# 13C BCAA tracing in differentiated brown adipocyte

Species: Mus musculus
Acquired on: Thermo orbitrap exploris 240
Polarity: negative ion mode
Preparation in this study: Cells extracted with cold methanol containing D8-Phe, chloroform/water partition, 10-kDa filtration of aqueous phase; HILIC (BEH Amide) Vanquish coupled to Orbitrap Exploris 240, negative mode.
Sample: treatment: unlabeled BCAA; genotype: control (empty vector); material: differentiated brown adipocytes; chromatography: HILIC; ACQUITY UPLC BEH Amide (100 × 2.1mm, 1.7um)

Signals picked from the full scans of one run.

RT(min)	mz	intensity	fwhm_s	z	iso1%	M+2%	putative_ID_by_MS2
0.31	202.0788	7.8e6	4	1	14	-
0.36	202.0788	6.6e6	2	1	14	-
0.54	255.2330	2.2e7	2	1	17	1
0.54	283.2643	1.6e7	2	1	19	2
0.54	265.1479	1.4e7	1	1	13	5	C12H26O4S [M-H]-
0.54	337.1329	4.8e6	1	1	16	4
0.54	351.2203	4.0e6	1	1	17	12
0.54	379.2517	3.0e6	1	1	18	3
0.54	397.2261	2.9e6	1	1	19	6
0.54	293.1795	2.8e6	1	1	13	-
0.54	116.9286	2.5e6	6	-	-	-
0.54	353.1998	2.5e6	1	1	15	5
0.54	473.2825	2.4e6	1	1	33	-
0.54	227.9973	2.3e6	2	1	7	5
0.54	309.1743	2.1e6	1	1	14	-
0.54	89.0244	2.0e6	12	1	4	-	C3H5O3-
0.54	172.9913	1.7e6	1	1	6	-
0.54	250.1449	6.6e6	2	1	14	-
0.54	141.0170	3.8e6	2	-	-	-
0.54	155.0018	3.2e6	12	1	3	-
0.54	339.1993	2.8e7	3	1	20	4
0.54	204.9465	1.5e6	3	-	-	-
0.55	325.1844	8.2e7	3	1	20	5	C18H29O3S-
0.55	441.2526	1.7e6	2	1	21	-
0.55	407.1871	1.4e6	3	1	23	-
0.56	311.1688	8.3e7	3	1	19	4	C17H27O3S-
0.56	272.1195	2.8e6	3	2	18	-
0.56	281.0596	1.7e6	3	2	23	-
0.56	212.0023	1.6e6	3	1	7	-	Indoxyl sulfate, C8H7NO4S [M-H]-
0.56	393.1714	1.4e6	3	1	18	9	C19H30NaO5S-
0.58	202.0788	2.5e8	7	1	14	-
0.58	297.1532	4.7e7	3	1	16	4	C16H25O3S-
0.58	287.1430	2.8e6	3	2	33	-
0.59	280.1351	2.2e6	3	-	-	-
0.61	339.2325	2.3e7	3	1	24	-
0.61	242.0130	8.2e6	4	1	8	4	C9H8NO5S-
0.61	112.9879	5.8e6	4	-	-	-	C4HO4-
0.61	777.4085	4.7e6	3	-	-	-
0.61	761.4135	3.7e6	4	-	-	-
0.61	359.0624	2.6e6	3	1	14	12
0.61	283.1106	2.5e6	3	-	-	-
0.61	203.0021	1.8e6	4	1	8	-	C7H7O5S-
0.61	774.4341	1.7e6	3	-	-	-
0.61	750.3895	1.5e6	3	-	-	-
0.61	547.2620	1.3e6	3	-	-	-
0.62	273.1273	3.2e7	3	2	26	-
0.62	313.0787	1.7e7	3	-	-	-
0.62	165.0409	7.1e6	3	-	-	-
0.62	205.1598	4.4e6	3	-	-	-
0.62	314.0779	3.2e6	3	-	-	-
0.62	274.1253	2.6e6	3	2	20	-
0.62	253.0389	2.3e6	3	-	-	-
0.62	315.0756	2.3e6	3	-	-	-
0.62	373.0449	1.7e6	3	-	-	-
0.63	170.9855	1.1e8	3	1	8	33
0.63	146.9660	3.6e6	4	-	-	-
0.63	211.1340	2.9e6	3	-	-	-	C12H19O3-
0.63	423.0576	2.5e6	3	-	-	-
0.63	355.2275	2.4e6	3	1	27	-
0.63	221.1548	1.8e6	3	-	-	-
0.65	239.0598	5.2e7	3	1	6	9
0.65	434.2660	2.8e7	4	-	-	-
0.65	223.0284	1.1e7	3	1	4	10
0.65	158.0612	9.6e6	3	-	-	-	Indole-3-acetaldehyde, C10H9NO [M-H]-
0.65	240.0594	7.6e6	3	-	-	-
0.65	195.0776	2.9e6	3	-	-	-	C9H11N2O3-
0.65	359.0472	1.6e6	4	-	-	-
0.65	224.0280	1.4e6	4	-	-	-
0.66	373.2593	7.6e6	3	1	21	-
0.66	259.1116	3.1e6	3	-	-	-
0.66	82.9541	1.7e6	5	-	-	-
0.68	297.0473	1.3e6	6	-	-	-
0.69	473.2181	3.5e7	2	1	29	-
0.69	165.0409	2.5e7	3	1	5	-
0.69	239.1290	1.5e7	3	-	-	-	C13H19O4-
0.69	227.1078	1.1e7	3	-	-	-	C15H15O2-
0.69	246.0079	5.4e6	5	1	8	-	C8H8NO6S-
0.69	119.9761	3.8e6	5	-	-	-	C2H2NO3S-
0.69	449.1738	3.4e6	2	-	-	-
0.69	195.1391	1.8e6	3	-	-	-
0.71	151.0401	6.1e6	3	-	-	-
0.71	135.0452	1.9e6	3	-	-	-
0.72	202.0788	1.8e8	5	-	-	-
0.72	255.2330	7.4e7	3	1	17	-
0.72	171.1391	4.1e7	3	-	-	-
0.72	283.2644	2.6e7	3	1	18	-
0.72	429.2645	1.5e7	3	-	-	-	C26H37O5-
0.72	281.2488	1.4e7	3	1	19	-
0.72	487.3278	7.1e6	3	1	24	-
0.72	227.2018	7.1e6	3	1	17	-
0.72	253.2174	5.1e6	3	-	-	-
0.72	490.3023	4.6e6	3	1	25	-
0.72	199.1705	4.3e6	3	-	-	-
0.72	185.1547	3.3e6	3	-	-	-
0.72	241.2174	3.1e6	3	-	-	-
0.72	351.2196	3.0e6	3	1	15	-
0.72	121.0296	2.8e6	3	-	-	-
0.72	223.0284	2.6e6	5	-	-	-
0.72	299.0266	2.0e6	3	-	-	-
0.72	207.0121	1.6e6	3	-	-	-
0.72	213.1860	1.3e6	3	-	-	-
0.72	379.2520	1.3e6	3	-	-	-
0.73	110.9758	2.1e6	4	-	-	-
0.73	337.2364	1.9e6	3	1	18	-
0.75	182.0459	1.1e7	5	1	9	-
0.75	141.0170	4.8e6	19	1	4	-
0.75	293.1760	3.7e6	4	1	19	-
0.75	209.9491	1.5e6	5	1	11	14
0.75	356.1711	1.3e6	4	1	18	-
0.76	146.9660	9.5e6	4	-	-	-
0.76	231.9436	1.9e6	5	-	-	-
0.76	316.9213	1.5e6	5	-	-	-
0.76	244.8973	1.3e6	3	-	-	-
0.78	449.1500	1.7e6	6	1	17	2	C19H31O8P2-
0.78	163.0400	1.5e6	2	1	13	-
0.79	157.1234	9.3e6	6	1	11	-	C9H17O2-
0.79	204.9812	8.9e6	7	1	7	4	C6H5O6S-
0.79	129.0558	2.9e6	2	-	-	-
0.82	202.9673	6.4e6	10	1	8	64	C8H5Cl2O2-
0.83	153.9816	8.0e6	5	-	-	-
0.86	129.0557	7.6e7	2	1	13	-	C6H9O3-
0.87	214.0333	1.7e6	4	-	-	-
0.93	182.0459	6.9e6	4	-	-	-
0.93	199.1705	1.4e6	4	1	12	-
0.93	115.0038	1.4e6	6	-	-	-	C4H3O4-
0.94	129.0557	3.0e8	9	1	0	-	C6H9O3-
0.94	130.0591	1.9e7	5	-	-	-
0.96	211.0588	3.2e6	12	1	9	-
0.96	143.1078	2.8e6	4	1	8	-
0.96	214.0334	2.4e6	8	1	6	-
0.96	119.9762	1.5e6	16	-	-	-	C2H2NO3S-
0.97	281.1008	5.4e6	9	1	12	-
0.99	130.0591	2.0e7	7	1	3	1
0.99	146.9660	3.4e6	10	-	-	-
1.00	129.0558	2.9e8	7	1	0	1	C6H9O3-
1.00	157.1234	4.6e6	3	1	11	-	C9H17O2-
1.03	340.9961	2.0e6	7	1	16	67
1.06	122.9759	1.2e7	7	-	-	-	C2H3O4S-
1.10	188.9551	2.0e6	4	1	6	57
1.10	202.0837	1.7e6	40	1	24	-
1.12	353.0485	9.1e6	10	1	21	4
1.12	273.9294	1.9e6	16	-	-	-
1.12	202.0725	1.7e6	10	-	-	-
1.13	400.8922	3.5e6	11	1	16	3
1.13	163.0401	1.2e6	12	-	-	-
1.15	188.9516	1.8e8	11	1	8	66	C7H3Cl2O2-
1.15	192.9457	2.1e7	11	1	7	-
1.15	144.9618	1.5e7	10	-	-	-
1.15	146.9589	9.0e6	6	1	7	17
1.15	402.8892	4.2e6	11	1	18	48
1.15	380.9072	3.1e6	9	1	16	49
1.15	270.9548	1.7e6	14	-	-	-
1.16	202.0788	2.2e8	51	1	14	-
1.16	146.9660	3.0e6	9	-	-	-
1.16	378.9102	2.3e6	9	1	15	-
1.16	235.0824	1.8e6	10	1	11	-	C9H15O7-
1.16	272.9519	1.2e6	13	-	-	-
1.18	78.9189	1.1e7	3	-	-	-
1.18	80.9168	9.1e6	3	-	-	-
1.19	115.0401	1.8e7	3	-	-	-	C5H7O3-
1.19	202.0850	1.7e6	49	-	-	-
1.22	249.1133	1.2e6	18	1	19	-	C14H17O4-
1.24	115.0401	9.6e7	5	-	-	-	C5H7O3-
1.25	80.9168	6.0e6	4	-	-	-
1.31	122.9758	2.3e7	3	-	-	-	C2H3O4S-
1.31	129.0525	1.7e6	9	1	7	-
1.32	115.0402	8.7e7	3	1	6	-	C5H7O3-
1.32	276.1454	3.4e6	12	1	14	-
1.34	146.9660	3.1e6	7	-	-	-
1.34	129.0529	1.3e6	12	1	9	-
1.35	115.0401	9.2e7	9	1	6	-	C5H7O3-
1.35	202.9673	2.6e6	10	-	-	-
1.35	281.1008	1.4e6	11	1	13	-
1.38	122.9759	2.5e7	4	-	-	-	C2H3O4S-
1.38	129.0588	1.5e6	7	-	-	-
1.38	211.0588	1.5e6	14	-	-	-
1.41	144.9618	4.1e6	10	-	-	-
1.42	129.0558	1.4e8	3	-	-	-	C6H9O3-
1.42	223.0824	7.1e6	10	-	-	-	C8H15O7-
1.42	140.9864	1.3e6	20	-	-	-	C2H5O5S-
1.44	122.9758	2.5e7	10	1	2	5	C2H3O4S-
1.44	204.9643	1.7e6	17	1	9	17
1.45	202.9673	2.7e6	8	-	-	-
1.45	101.0608	1.7e6	3	-	-	-	C5H9O2-
1.50	207.9534	1.8e6	21	-	-	-
1.50	182.0130	1.8e6	8	-	-	-
1.50	155.0018	1.2e6	6	-	-	-
1.52	115.0401	1.0e8	11	-	-	-	C5H7O3-
1.52	144.9618	8.0e6	10	-	-	-
1.55	101.0608	2.2e6	8	1	6	-	C5H9O2-
1.57	122.9759	2.3e7	4	-	-	-	C2H3O4S-
1.58	182.0130	1.8e6	15	1	5	-
1.64	170.9969	6.3e6	4	1	4	1	C3H7O6S-
1.64	115.0417	2.2e6	3	1	6	-	C5H7O3-
1.66	144.9618	8.7e6	6	-	-	-
1.67	115.0401	1.0e8	10	1	6	1	C5H7O3-
1.67	146.9589	5.9e6	15	-	-	-
1.67	380.9073	1.2e6	17	1	20	50
1.67	155.0018	1.2e6	8	-	-	-
1.69	122.9758	2.1e7	8	-	-	-
1.69	189.9550	8.7e6	20	1	5	64
1.69	400.8922	2.0e6	19	1	18	-
1.70	402.8892	2.6e6	18	1	16	48
1.73	146.9660	2.9e6	15	-	-	-
1.74	133.0507	1.2e6	4	1	7	-
1.81	87.0451	2.0e6	3	1	5	-
1.83	166.0510	3.9e6	13	1	9	-	Pyridoxal, C8H9NO3 [M-H]-
1.83	155.0018	1.7e6	7	-	-	-
1.88	115.0401	4.7e6	22	-	-	-	C5H7O3-
1.90	165.0557	3.2e6	7	-	-	-
1.90	141.0170	2.9e6	13	1	5	-
1.92	89.0244	1.2e6	9	-	-	-	C3H5O3-
1.94	151.0612	1.3e6	2	-	-	-
1.95	304.0789	4.1e6	8	1	11	2
1.97	141.0170	3.0e6	29	-	-	-
1.98	122.9758	1.9e7	13	-	-	-	C2H3O4S-
1.98	165.0557	5.4e6	6	1	9	-
1.98	277.0598	5.3e6	6	1	11	34
1.98	193.0718	1.2e6	7	1	9	-	C7H13O6-
1.99	179.0350	2.8e6	3	-	-	-
2.01	241.0831	1.7e7	7	1	11	1
2.01	301.1043	1.1e7	7	1	13	1	C12H17N2O7-
2.01	166.0510	4.3e6	10	-	-	-	Pyridoxal, C8H9NO3 [M-H]-
2.01	232.9248	3.0e6	16	-	-	-
2.01	154.9474	1.4e6	15	-	-	-
2.01	232.9791	1.3e6	15	-	-	-
2.02	202.0788	9.0e7	28	-	-	-
2.02	191.0733	1.4e7	10	1	7	1
2.02	172.9579	9.6e6	4	-	-	-
2.02	242.1763	4.2e6	4	1	14	-	C13H24NO3-
2.02	255.2331	2.9e6	16	1	17	-
2.02	210.9737	2.5e6	14	1	4	7
2.02	254.9612	1.8e6	16	-	-	-
2.02	283.2644	1.6e6	16	-	-	-	C18H35O2-
2.02	140.9864	1.3e6	30	-	-	-	C2H5O5S-
2.04	190.0770	3.3e6	10	1	7	29
2.04	113.0245	1.6e6	16	1	7	-
2.04	211.0280	1.2e6	11	-	-	-
2.08	91.0401	4.3e6	10	1	4	-	C3H7O3-
2.08	155.0018	2.5e6	31	-	-	-	C3H7O5S-
2.09	151.0613	4.8e7	17	1	6	1
2.09	168.0666	7.7e6	13	1	9	-	pyridoxine, C8H11NO3 [M-H]-
2.09	193.0538	1.8e6	10	-	-	-	C7H13O4S-
2.11	111.0201	4.6e6	15	-	-	-
2.11	225.0437	4.3e6	9	1	7	3	C7H13O6S-
2.11	132.9963	1.9e6	11	1	4	-	C4H5O3S-
2.12	121.0296	6.7e6	4	-	-	-	C7H5O2-
2.14	122.9758	1.6e7	19	-	-	-	C2H3O4S-
2.14	112.9857	2.0e6	18	1	5	-
2.14	75.0088	1.4e6	11	-	-	-
2.15	89.0244	4.7e6	11	-	-	-
2.15	131.0350	1.4e6	16	1	6	-
2.17	179.0350	1.1e7	11	1	10	-
2.17	172.9579	8.0e6	10	-	-	-
2.17	87.0088	1.6e6	34	-	-	-	C3H3O3-
2.17	314.9281	1.3e6	15	-	-	-
2.21	179.0353	8.2e6	4	-	-	-
2.24	227.0674	1.2e7	15	1	11	1
2.24	287.0887	6.2e6	15	1	12	-
2.25	121.0296	3.6e7	7	1	0	-	C7H5O2-
2.25	263.0442	6.6e6	14	1	10	-	C9H12ClN2O5-
2.27	170.9969	3.9e7	9	1	3	4	C3H7O6S-
2.30	121.0296	3.6e7	5	1	0	-	C7H5O2-
2.33	122.0329	2.7e6	14	-	-	-
2.33	265.0413	2.3e6	14	1	9	-
2.34	290.0632	6.3e6	13	1	11	2
2.34	112.9880	3.9e6	15	-	-	-	C4HO4-
2.35	349.1037	4.9e6	11	1	17	-
2.37	137.9867	2.5e6	3	-	-	-
2.40	121.0296	3.3e7	4	-	-	-	C7H5O2-
2.40	122.9758	8.4e6	8	-	-	-	C2H3O4S-
2.40	179.0351	8.2e6	11	-	-	-
2.41	180.0336	5.0e6	3	-	-	-
2.41	112.9879	4.3e6	5	-	-	-	C4HO4-
2.41	146.9660	1.6e6	12	-	-	-
2.42	265.0483	1.2e6	15	1	18	-
2.44	121.0296	3.1e7	3	1	0	-	C7H5O2-
2.46	203.0327	2.5e6	19	-	-	-
2.46	146.9660	2.0e6	3	-	-	-
2.48	180.0337	7.2e6	4	1	6	5
2.48	87.0088	3.6e6	3	-	-	-	C3H3O3-
2.48	131.0714	1.7e6	5	-	-	-	C6H11O3-
2.48	155.0018	1.6e6	4	-	-	-
2.49	141.0170	2.2e6	8	-	-	-
2.50	179.0353	5.7e6	3	-	-	-
2.55	137.9867	6.1e6	11	-	-	-
2.55	242.1763	1.6e6	7	1	15	-	C13H24NO3-
2.56	87.0087	1.3e8	3	-	-	-
2.56	112.9857	1.4e6	10	1	15	-
2.57	87.0087	1.8e8	5	-	-	-
2.59	165.0557	1.9e6	3	-	-	-	C9H9O3-
2.59	171.9864	1.5e6	9	-	-	-
2.62	87.0087	3.1e8	3	-	-	-
2.62	112.9880	4.8e6	14	-	-	-	C4HO4-
2.62	131.0714	4.8e6	8	-	-	-	C6H11O3-
2.62	146.9660	2.8e6	31	-	-	-
2.63	179.0350	6.4e6	5	-	-	-
2.65	87.0087	3.3e8	10	1	3	1
2.65	202.0788	1.6e8	24	1	14	-
2.65	197.0069	8.6e6	24	1	8	-
2.66	165.0557	1.9e6	5	-	-	-	C9H9O3-
2.70	131.0714	5.8e6	5	1	7	-	C6H11O3-
2.70	202.0829	2.3e6	5	-	-	-
2.73	137.9867	9.1e6	10	-	-	-
2.75	122.9758	3.0e6	9	-	-	-	C2H3O4S-
2.76	180.0337	3.8e6	11	-	-	-
2.85	137.9867	1.0e7	10	1	2	5
2.85	112.9880	3.3e6	12	-	-	-	C4HO4-
2.85	171.9864	1.4e6	12	-	-	-
2.86	87.0087	2.5e8	10	1	3	-	C3H3O3-
2.89	265.0567	2.1e6	21	1	12	3
2.91	122.9758	2.2e6	6	-	-	-	C2H3O4S-
2.91	87.0105	2.0e6	6	-	-	-
2.92	112.9857	1.2e6	9	-	-	-
2.94	87.0087	1.7e8	5	1	4	-	C3H3O3-
2.94	333.0918	2.4e6	22	1	16	4	C16H17N2O4S-
2.95	87.0087	2.3e8	7	-	-	-	C3H3O3-
2.95	169.0119	1.6e6	30	1	6	-
2.98	197.0317	7.2e6	11	1	6	1	C6H5N4O4-
2.98	255.1087	7.0e6	10	1	10	1	C9H19O8-
2.98	195.0875	1.9e6	5	-	-	-	C7H15O6-
3.02	87.0088	6.5e7	3	-	-	-	C3H3O3-
3.05	195.0875	2.3e6	6	1	7	2	C7H15O6-
3.05	73.0295	2.1e6	8	1	4	-
3.06	163.0612	2.6e6	10	1	7	-	C6H11O5-
3.09	117.0558	5.8e6	5	1	6	-
3.09	141.0170	3.1e6	7	1	5	-
3.12	307.1124	4.0e6	9	1	15	4
3.14	155.0018	2.5e6	25	-	-	-	C3H7O5S-
3.16	117.0559	2.5e6	4	-	-	-	C5H9O3-
3.17	141.0171	3.3e6	8	-	-	-
3.19	146.9660	2.6e6	16	-	-	-
3.20	124.9915	1.6e6	11	1	2	5	C2H5O4S-
3.24	92.9280	2.0e6	2	-	-	-
3.24	94.9251	2.0e6	3	-	-	-
3.27	213.0172	2.7e6	11	1	6	33	C6H10ClO6-
3.27	305.0968	2.5e6	3	1	14	5	C15H17N2O3S-
3.28	92.9280	3.8e6	7	-	-	-
3.28	199.0380	1.3e6	6	1	6	32
3.31	306.0581	4.8e6	7	1	10	2
3.34	202.0788	6.8e7	10	1	14	-
3.34	279.0390	6.1e7	7	1	11	31
3.34	243.0623	4.6e6	7	1	9	1
3.38	201.0537	4.0e6	10	1	7	35
3.38	140.9759	1.6e6	6	-	-	-
3.42	343.0884	8.7e6	3	1	16	36
3.42	307.1124	8.1e6	3	1	17	4	C15H19N2O3S-
3.42	70.9461	1.5e6	23	-	-	-
3.42	72.9431	1.2e6	23	-	-	-
3.42	195.9762	1.2e6	24	-	-	-
3.43	140.9759	1.8e6	4	-	-	-
3.43	142.9730	1.7e6	9	-	-	-
3.54	112.9857	3.2e6	7	-	-	-
3.54	302.0664	1.3e6	7	1	11	32
3.57	236.0929	2.5e6	3	1	13	-	N-lactoyl-phenylalanine, C12H15NO4 [M-H]-
3.58	307.1124	7.5e6	3	1	16	4	C15H19N2O3S-
3.58	343.0884	6.0e6	3	1	15	35
3.60	112.9858	6.1e6	7	-	-	-
3.60	89.0244	2.0e6	8	-	-	-	C3H5O3-
3.65	89.0244	2.6e6	4	-	-	-	C3H5O3-
3.65	98.0247	1.6e6	2	-	-	-
3.65	202.1082	1.5e6	4	1	10	-
3.67	176.0387	1.7e6	3	1	6	4
3.72	112.9857	8.6e6	3	1	2	1
3.73	117.0557	7.9e7	3	1	3	1	C5H9O3-
3.73	202.0788	6.4e7	5	-	-	-
3.73	89.0244	3.6e6	9	1	3	-	C3H5O3-
3.73	162.9824	1.7e6	11	1	4	-
3.73	166.0180	1.4e6	2	-	-	-
3.75	117.0558	3.3e7	3	1	8	1	C5H9O3-
3.75	112.9863	7.7e6	3	1	1	1
3.75	98.0248	6.8e6	6	1	5	1
3.75	157.0367	2.4e6	4	1	4	-
3.75	228.0434	2.0e6	4	1	9	33	C10H11NO3 [M+Cl]-
3.75	92.9280	1.2e6	4	-	-	-
3.76	192.0667	2.3e7	4	1	11	-	C10H11NO3 [M-H]-
3.80	181.0507	5.6e6	4	1	9	-
3.82	98.0248	7.6e6	7	-	-	-
3.84	146.9660	2.3e6	7	-	-	-
3.86	178.0510	1.3e6	3	1	8	-	C9H8NO3-
3.87	141.0172	1.2e6	4	-	-	-
3.90	115.0037	2.1e6	3	-	-	-	C4H3O4-
3.96	98.0248	6.3e6	3	-	-	-
3.96	89.0244	1.4e6	7	-	-	-	C3H5O3-
3.97	115.0037	6.5e6	4	1	5	1	C4H3O4-
3.97	141.0170	1.3e6	12	-	-	-
3.98	98.0248	5.9e6	13	-	-	-
4.01	202.0788	1.8e7	7	-	-	-
4.01	115.0037	7.5e6	5	1	4	1	C4H3O4-
4.01	101.0244	1.7e6	8	-	-	-	C4H5O3-
4.04	134.0473	1.7e6	7	-	-	-	C5H5N5 [M-H]-
4.05	89.0244	1.3e6	12	-	-	-	C3H5O3-
4.07	115.0038	6.3e6	5	-	-	-
4.07	112.9869	2.2e6	3	-	-	-
4.09	112.9859	2.3e6	14	-	-	-
4.09	134.0473	1.8e6	13	1	5	-	C5H5N5 [M-H]-
4.11	89.0244	1.3e6	4	-	-	-	C3H5O3-
4.14	146.9660	2.3e6	17	-	-	-
4.25	141.0171	1.4e6	7	-	-	-	C4H6NaO4-
4.32	209.9491	1.8e6	3	1	12	14
